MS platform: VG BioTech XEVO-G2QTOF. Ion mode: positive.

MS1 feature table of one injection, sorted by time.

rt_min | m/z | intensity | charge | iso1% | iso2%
5.56 | 158.006 | 4.1e2 | - | - | -
5.56 | 96.962 | 4.1e2 | - | - | -
5.57 | 159.967 | 3.1e2 | - | - | -
5.58 | 102.129 | 3.2e2 | - | - | -
5.58 | 158.004 | 5.8e2 | - | - | -
5.58 | 98.512 | 3.8e2 | - | - | -
5.58 | 90.502 | 3.9e2 | - | - | -
5.58 | 145.931 | 3.1e2 | - | - | -
5.59 | 156.970 | 3.8e2 | - | - | -
5.60 | 139.989 | 4.7e2 | - | - | -
5.61 | 111.986 | 3.1e2 | - | - | -
5.62 | 171.993 | 6.4e2 | - | - | -
5.63 | 98.513 | 3.7e2 | - | - | -
5.64 | 111.522 | 5.4e2 | - | - | -
5.64 | 96.961 | 5.1e2 | - | - | -
5.64 | 159.964 | 4.5e2 | 1 | 20 | -
5.65 | 112.520 | 3.7e2 | - | - | -
5.65 | 199.989 | 5.5e2 | - | - | -
5.66 | 184.987 | 7.0e2 | - | - | -
5.66 | 174.955 | 3.1e2 | - | - | -
5.67 | 90.507 | 5.7e2 | - | - | -
5.68 | 98.513 | 3.1e2 | - | - | -
5.68 | 163.110 | 3.8e2 | - | - | -
5.68 | 163.113 | 3.4e2 | - | - | -
5.68 | 161.097 | 5.1e2 | - | - | -
5.68 | 156.967 | 4.6e2 | - | - | -
5.69 | 179.108 | 4.4e2 | - | - | -
5.69 | 171.151 | 3.8e2 | - | - | -
5.69 | 111.525 | 3.7e2 | - | - | -
5.69 | 110.522 | 4.3e2 | - | - | -
5.69 | 182.962 | 3.2e2 | - | - | -
5.69 | 112.520 | 3.3e2 | - | - | -
5.70 | 158.005 | 4.2e2 | - | - | -
5.71 | 647.273 | 3.5e2 | - | - | -
5.71 | 241.884 | 3.3e2 | - | - | -
5.72 | 112.521 | 3.7e2 | - | - | -
5.75 | 98.512 | 3.6e2 | - | - | -
5.76 | 89.503 | 3.6e2 | - | - | -
5.76 | 111.985 | 4.7e2 | - | - | -
5.76 | 139.986 | 3.5e2 | - | - | -
